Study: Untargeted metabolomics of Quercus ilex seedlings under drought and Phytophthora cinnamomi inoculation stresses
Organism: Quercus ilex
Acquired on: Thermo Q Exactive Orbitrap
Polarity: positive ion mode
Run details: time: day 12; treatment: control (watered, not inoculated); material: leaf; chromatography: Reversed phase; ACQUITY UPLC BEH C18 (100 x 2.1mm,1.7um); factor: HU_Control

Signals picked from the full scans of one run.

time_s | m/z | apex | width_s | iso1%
666 | 481.283 | 2.7e6 | 2 | 32
667 | 116.982 | 1.4e6 | 4 | -
667 | 149.007 | 1.4e6 | 14 | -
668 | 162.991 | 2.9e6 | 34 | -
670 | 679.547 | 4.7e6 | 2 | 50
672 | 536.612 | 1.7e6 | 3 | 43
675 | 173.985 | 3.9e6 | 116 | -
676 | 149.018 | 1.5e6 | 22 | -
677 | 355.252 | 1.6e6 | 2 | 22
677 | 369.231 | 1.5e6 | 2 | -
678 | 419.315 | 2.9e6 | 7 | 33
678 | 457.271 | 2.4e6 | 8 | -
679 | 360.323 | 7.7e6 | 2 | 25
679 | 338.341 | 2.0e6 | 2 | 28
681 | 162.991 | 2.5e6 | 7 | -
681 | 455.312 | 2.8e6 | 7 | 30
685 | 125.986 | 1.3e7 | 43 | -
685 | 116.982 | 1.5e6 | 7 | -
687 | 162.991 | 2.7e6 | 11 | -
687 | 116.982 | 1.4e6 | 5 | -
690 | 116.982 | 1.5e6 | 13 | -
691 | 203.052 | 1.1e7 | 137 | -
691 | 603.543 | 1.9e6 | 2 | 40
693 | 447.345 | 1.7e6 | 3 | 31
693 | 469.328 | 9.8e6 | 2 | 33
694 | 149.017 | 1.5e6 | 12 | -
695 | 362.339 | 2.0e6 | 2 | 20
696 | 441.333 | 3.6e6 | 2 | 36
697 | 116.990 | 1.5e6 | 9 | -
701 | 116.982 | 1.8e6 | 9 | -
701 | 185.042 | 2.8e6 | 218 | -
701 | 116.982 | 1.5e6 | 5 | -
702 | 215.052 | 4.5e6 | 168 | -
704 | 376.354 | 1.4e6 | 2 | -
705 | 116.990 | 1.4e6 | 9 | -
708 | 631.574 | 8.2e6 | 3 | 44
710 | 116.982 | 1.7e6 | 13 | -
710 | 149.007 | 1.8e6 | 16 | -
710 | 149.018 | 1.6e6 | 26 | -
711 | 116.982 | 1.6e6 | 4 | -
711 | 162.991 | 2.9e6 | 28 | -
718 | 304.299 | 2.0e6 | 2 | -
720 | 116.981 | 1.6e6 | 10 | -
721 | 149.017 | 1.6e6 | 9 | -
721 | 116.990 | 1.5e6 | 3 | -
722 | 961.802 | 5.6e6 | 2 | 68
722 | 569.380 | 6.1e6 | 2 | 37
724 | 513.370 | 1.2e7 | 3 | 33
724 | 492.440 | 3.7e6 | 2 | 36
724 | 685.434 | 8.7e6 | 2 | 46
724 | 722.526 | 2.3e6 | 2 | 49
724 | 663.452 | 1.9e6 | 2 | 46
724 | 116.981 | 1.4e6 | 4 | -
726 | 362.926 | 2.3e6 | 117 | -
726 | 929.824 | 3.0e6 | 3 | 61
726 | 116.982 | 1.8e6 | 6 | -
727 | 430.913 | 1.6e6 | 118 | -
728 | 116.990 | 1.4e6 | 7 | -
731 | 304.299 | 1.6e6 | 6 | -
733 | 492.883 | 1.6e6 | 114 | -
734 | 116.982 | 1.6e6 | 9 | -
734 | 149.006 | 1.8e6 | 70 | -
736 | 130.159 | 2.2e6 | 157 | -
736 | 116.990 | 1.4e6 | 7 | -
737 | 116.982 | 1.5e6 | 8 | -
739 | 173.985 | 2.9e6 | 3 | -
740 | 211.130 | 1.6e6 | 128 | -
740 | 88.112 | 7.3e6 | 139 | -
740 | 116.990 | 1.5e6 | 9 | -
741 | 149.018 | 1.8e6 | 25 | -
741 | 88.075 | 1.4e6 | 159 | -
745 | 173.985 | 3.3e6 | 6 | -
746 | 122.096 | 2.9e6 | 133 | -
747 | 203.113 | 1.5e6 | 96 | -
747 | 116.990 | 1.5e6 | 7 | -
748 | 116.982 | 1.8e6 | 8 | -
748 | 149.006 | 1.9e6 | 37 | -
748 | 116.982 | 1.7e6 | 14 | -
749 | 356.909 | 3.5e6 | 119 | -
750 | 288.922 | 7.5e6 | 122 | -
750 | 202.180 | 3.9e6 | 133 | -
750 | 173.985 | 3.3e6 | 11 | -
750 | 424.896 | 2.5e6 | 113 | -
750 | 300.904 | 2.0e6 | 89 | -
753 | 116.982 | 1.6e6 | 12 | -
754 | 149.018 | 1.8e6 | 13 | -
755 | 116.991 | 1.4e6 | 3 | -
756 | 116.982 | 1.6e6 | 8 | -
757 | 197.078 | 1.5e6 | 129 | -
757 | 338.232 | 1.6e6 | 98 | 22
758 | 167.058 | 4.6e6 | 96 | -
758 | 166.061 | 3.7e6 | 90 | -
758 | 173.985 | 3.2e6 | 8 | -
758 | 158.154 | 2.1e6 | 136 | -
759 | 362.875 | 1.5e6 | 95 | -
759 | 173.078 | 5.7e6 | 142 | -
759 | 236.071 | 2.7e6 | 146 | -
760 | 116.982 | 1.5e6 | 3 | -
761 | 220.934 | 9.5e6 | 120 | -
761 | 151.045 | 5.0e6 | 92 | -
761 | 149.007 | 1.6e6 | 9 | -
761 | 294.888 | 1.8e6 | 94 | -
762 | 548.503 | 1.0e7 | 3 | 41
762 | 102.128 | 1.0e7 | 139 | -
762 | 475.414 | 2.4e6 | 3 | 44
762 | 576.534 | 1.5e6 | 3 | 55
762 | 615.429 | 1.5e6 | 3 | -
762 | 107.049 | 1.4e6 | 3 | -
762 | 108.081 | 2.4e6 | 132 | -
762 | 116.982 | 1.7e6 | 4 | -
763 | 281.048 | 2.3e6 | 111 | -
763 | 184.973 | 5.9e6 | 123 | -
763 | 232.917 | 2.6e6 | 91 | -
764 | 152.947 | 6.6e6 | 122 | -
764 | 183.099 | 5.2e6 | 69 | -
764 | 294.938 | 4.6e6 | 116 | -
764 | 144.032 | 1.9e6 | 104 | -
764 | 133.002 | 3.2e6 | 127 | -
766 | 116.990 | 1.5e6 | 5 | -
767 | 116.143 | 2.4e6 | 134 | -
767 | 143.035 | 1.5e6 | 83 | -
768 | 116.982 | 1.5e6 | 8 | -
768 | 174.061 | 1.8e6 | 81 | -
769 | 142.035 | 1.1e7 | 100 | -
769 | 168.995 | 1.9e6 | 76 | -
769 | 340.893 | 1.5e6 | 81 | -
769 | 137.066 | 3.5e6 | 95 | -
769 | 163.013 | 2.5e6 | 136 | -
769 | 551.443 | 1.9e6 | 3 | 37
769 | 129.030 | 1.7e6 | 82 | -
769 | 269.097 | 1.5e6 | 104 | -
769 | 164.930 | 1.3e7 | 93 | -
769 | 110.008 | 1.4e6 | 82 | -
769 | 119.055 | 5.2e6 | 85 | -
769 | 199.130 | 1.7e6 | 79 | -
769 | 226.900 | 1.7e6 | 83 | -
770 | 141.088 | 1.7e6 | 105 | -
772 | 120.966 | 6.3e6 | 105 | -
773 | 119.019 | 3.4e6 | 94 | -
773 | 262.907 | 2.2e6 | 61 | -
774 | 116.981 | 1.7e6 | 9 | -
775 | 105.039 | 5.0e6 | 99 | -
775 | 173.985 | 3.2e6 | 12 | -
775 | 129.052 | 7.4e6 | 120 | -
775 | 157.083 | 3.5e6 | 124 | -
776 | 216.979 | 3.8e6 | 74 | -
777 | 201.101 | 1.5e6 | 13 | -
777 | 173.985 | 3.2e6 | 1 | -
778 | 151.081 | 2.7e6 | 80 | 16
778 | 185.006 | 2.1e6 | 89 | -
779 | 161.029 | 4.4e6 | 91 | -
779 | 173.985 | 3.9e6 | 2 | -
780 | 139.073 | 4.6e6 | 60 | -
780 | 252.960 | 2.2e6 | 77 | -
780 | 236.944 | 4.3e6 | 85 | -
780 | 116.982 | 2.3e6 | 5 | -
780 | 171.099 | 1.7e6 | 90 | -
781 | 204.918 | 3.4e6 | 70 | -
781 | 173.985 | 5.2e6 | 2 | -
782 | 116.990 | 3.2e6 | 14 | -
782 | 185.114 | 7.5e6 | 75 | -
782 | 350.892 | 1.8e6 | 107 | -
782 | 102.009 | 2.2e6 | 86 | -
783 | 214.917 | 2.3e6 | 10 | -
783 | 157.002 | 1.4e6 | 14 | -
783 | 246.943 | 7.0e6 | 10 | 6
783 | 278.970 | 3.0e6 | 9 | -
783 | 282.905 | 2.8e6 | 84 | -
783 | 330.941 | 1.5e6 | 10 | -
783 | 163.027 | 2.5e6 | 22 | -
783 | 209.033 | 1.6e6 | 15 | -
784 | 149.007 | 3.9e6 | 9 | -
784 | 116.981 | 3.6e6 | 4 | -
784 | 149.006 | 3.6e6 | 13 | -
784 | 199.011 | 2.3e6 | 17 | -
784 | 116.982 | 4.2e6 | 9 | -
784 | 162.991 | 6.9e6 | 10 | -
784 | 151.016 | 4.7e6 | 15 | -
784 | 186.981 | 1.5e6 | 16 | -
785 | 102.970 | 6.8e6 | 16 | -
785 | 190.038 | 2.1e6 | 15 | -
785 | 130.965 | 1.8e6 | 13 | -
785 | 176.023 | 1.4e6 | 11 | -
785 | 141.958 | 4.6e6 | 5 | -
785 | 298.915 | 3.3e6 | 10 | -
785 | 118.990 | 3.2e6 | 15 | -
785 | 195.017 | 2.0e6 | 14 | -
785 | 214.999 | 1.7e6 | 17 | -
786 | 144.981 | 1.3e7 | 15 | 5
786 | 167.022 | 1.2e7 | 18 | 3
786 | 70.980 | 1.0e7 | 15 | -
786 | 168.980 | 7.2e6 | 21 | -
786 | 88.991 | 6.2e6 | 16 | -
786 | 162.005 | 2.0e6 | 15 | -
786 | 121.017 | 8.6e6 | 17 | -
786 | 209.984 | 3.8e6 | 15 | -
786 | 171.033 | 3.4e6 | 48 | -
786 | 143.997 | 2.7e6 | 13 | -
786 | 203.059 | 3.6e6 | 12 | -
786 | 141.031 | 1.7e6 | 13 | -
786 | 129.980 | 8.1e6 | 19 | -
786 | 130.987 | 6.4e6 | 20 | -
786 | 235.085 | 2.9e6 | 14 | -
786 | 172.032 | 2.8e6 | 56 | -
786 | 217.083 | 2.8e6 | 10 | -
786 | 174.028 | 2.2e6 | 59 | -
786 | 217.074 | 1.8e6 | 12 | -
787 | 317.115 | 6.0e6 | 13 | 19
787 | 263.080 | 3.7e6 | 11 | 13
787 | 132.983 | 2.7e6 | 20 | -
787 | 351.099 | 2.0e6 | 12 | -
787 | 123.982 | 1.8e6 | 18 | -
787 | 88.952 | 1.7e6 | 14 | -
787 | 127.964 | 1.6e6 | 17 | -
787 | 173.985 | 1.0e7 | 6 | -
787 | 141.050 | 4.5e6 | 12 | -
787 | 131.975 | 3.0e6 | 15 | -
787 | 272.906 | 2.8e6 | 92 | 16
787 | 145.954 | 2.1e6 | 11 | -
787 | 246.989 | 1.9e6 | 20 | -
787 | 131.001 | 1.9e6 | 15 | -
787 | 218.994 | 1.9e6 | 19 | -
787 | 217.038 | 1.8e6 | 11 | -
787 | 136.954 | 1.5e6 | 19 | -
787 | 214.962 | 5.0e6 | 24 | -
787 | 250.992 | 4.2e6 | 10 | -
787 | 186.968 | 3.7e6 | 21 | -
787 | 134.958 | 3.7e6 | 15 | -
787 | 184.985 | 3.2e6 | 16 | -
787 | 111.020 | 2.8e6 | 18 | -
787 | 205.987 | 2.2e6 | 40 | -
787 | 302.936 | 2.1e6 | 9 | -
787 | 147.101 | 1.8e6 | 9 | -
788 | 121.987 | 4.4e6 | 19 | -
788 | 191.022 | 2.6e6 | 15 | -
788 | 177.957 | 1.5e6 | 14 | -
788 | 162.991 | 6.0e6 | 6 | -
788 | 127.034 | 2.2e6 | 10 | -
788 | 262.916 | 2.0e6 | 9 | -
788 | 144.102 | 1.9e6 | 20 | -
788 | 143.959 | 4.8e6 | 20 | -
788 | 270.910 | 3.7e6 | 8 | -
788 | 149.023 | 3.7e6 | 16 | -
788 | 353.245 | 1.7e6 | 11 | -
788 | 116.107 | 1.5e6 | 67 | -
789 | 177.980 | 8.5e6 | 9 | -
789 | 100.075 | 4.9e6 | 14 | 7
789 | 155.029 | 4.8e6 | 10 | -
789 | 167.049 | 6.0e6 | 6 | -
789 | 115.075 | 4.4e6 | 23 | -
789 | 102.099 | 3.7e6 | 136 | -
789 | 304.932 | 1.7e6 | 14 | -
789 | 179.978 | 1.6e6 | 15 | -
789 | 302.963 | 1.5e6 | 7 | -
789 | 173.985 | 1.2e7 | 3 | 6
789 | 160.005 | 2.7e6 | 25 | -
789 | 118.963 | 1.4e6 | 14 | -
789 | 121.044 | 1.4e6 | 6 | -
790 | 149.002 | 9.2e6 | 4 | -
790 | 181.028 | 7.4e6 | 6 | -
790 | 122.975 | 5.4e6 | 19 | -
790 | 135.023 | 4.3e6 | 6 | -
790 | 228.978 | 1.6e6 | 15 | -
790 | 274.906 | 1.5e6 | 8 | -
790 | 181.979 | 1.1e7 | 8 | -
790 | 266.934 | 4.4e6 | 20 | -
790 | 149.018 | 2.8e6 | 6 | -
790 | 136.931 | 2.4e6 | 14 | -
790 | 322.881 | 1.6e6 | 8 | -
790 | 233.009 | 6.3e6 | 16 | -
790 | 200.974 | 2.8e6 | 17 | -
790 | 298.960 | 1.6e6 | 19 | -
791 | 183.976 | 6.3e6 | 8 | -
791 | 224.950 | 3.9e6 | 8 | -
791 | 149.953 | 6.7e6 | 8 | -
791 | 240.926 | 2.1e6 | 14 | -
791 | 149.002 | 6.8e6 | 2 | 5
791 | 151.949 | 3.7e6 | 8 | -
791 | 153.948 | 2.5e6 | 8 | -
791 | 96.962 | 1.6e6 | 8 | -
791 | 242.925 | 1.5e6 | 14 | -
791 | 163.987 | 5.3e6 | 41 | -
791 | 185.974 | 4.7e6 | 8 | -
791 | 226.946 | 2.3e6 | 7 | 19
792 | 238.929 | 3.1e6 | 13 | -
792 | 116.982 | 2.4e6 | 3 | -
792 | 131.961 | 2.3e6 | 21 | -
793 | 116.990 | 2.9e6 | 5 | -
793 | 164.947 | 2.0e6 | 5 | -
793 | 235.010 | 3.3e6 | 3 | -
793 | 225.999 | 3.0e6 | 4 | -
794 | 123.013 | 2.3e6 | 4 | -
794 | 162.950 | 2.2e6 | 6 | -
794 | 166.002 | 1.9e6 | 3 | -
794 | 90.986 | 1.8e6 | 3 | -
794 | 247.016 | 1.5e6 | 3 | -
794 | 214.989 | 3.9e6 | 3 | -
794 | 156.954 | 2.8e6 | 2 | -
794 | 127.015 | 4.3e6 | 2 | -
795 | 73.065 | 1.2e7 | 10 | 7
796 | 182.902 | 2.2e6 | 5 | -
797 | 185.042 | 2.8e6 | 8 | -
797 | 192.008 | 1.9e6 | 8 | -
797 | 149.002 | 6.9e6 | 15 | 3
798 | 159.982 | 1.9e6 | 8 | -
798 | 153.034 | 4.9e6 | 14 | -
798 | 216.956 | 3.7e6 | 20 | -
799 | 131.010 | 1.3e7 | 18 | -
801 | 182.023 | 6.1e6 | 11 | -
801 | 149.997 | 5.1e6 | 14 | -
801 | 247.974 | 4.2e6 | 12 | -
802 | 238.979 | 4.6e6 | 20 | -
802 | 172.032 | 4.1e6 | 17 | 8
802 | 173.985 | 6.9e6 | 3 | -
802 | 171.033 | 4.3e6 | 18 | 5
802 | 119.987 | 3.3e6 | 18 | -
802 | 313.924 | 1.9e6 | 16 | -
802 | 282.906 | 1.5e6 | 17 | -
802 | 230.935 | 3.0e6 | 20 | -
803 | 175.025 | 2.8e6 | 17 | -
804 | 168.008 | 2.5e6 | 22 | -
804 | 129.054 | 2.4e6 | 9 | -
804 | 194.007 | 1.9e6 | 18 | -
805 | 136.989 | 1.2e7 | 18 | 3
805 | 84.959 | 5.9e6 | 8 | -
805 | 161.981 | 4.8e6 | 39 | -
805 | 215.948 | 1.3e7 | 21 | -
805 | 127.979 | 5.4e6 | 35 | -
806 | 261.953 | 3.6e6 | 21 | -
806 | 129.054 | 2.7e6 | 2 | -
806 | 135.982 | 1.5e6 | 32 | -
810 | 281.898 | 2.6e6 | 43 | -
812 | 129.054 | 2.6e6 | 5 | -
813 | 104.963 | 9.3e6 | 40 | -
813 | 129.054 | 2.7e6 | 3 | -
814 | 111.023 | 1.7e6 | 9 | -
819 | 129.054 | 2.8e6 | 5 | -
821 | 129.054 | 2.8e6 | 2 | -
823 | 129.054 | 2.6e6 | 5 | -
827 | 129.054 | 2.6e6 | 2 | -
830 | 129.054 | 2.6e6 | 5 | -
835 | 129.054 | 2.4e6 | 3 | -
846 | 129.054 | 2.4e6 | 2 | -
847 | 129.054 | 2.4e6 | 5 | -
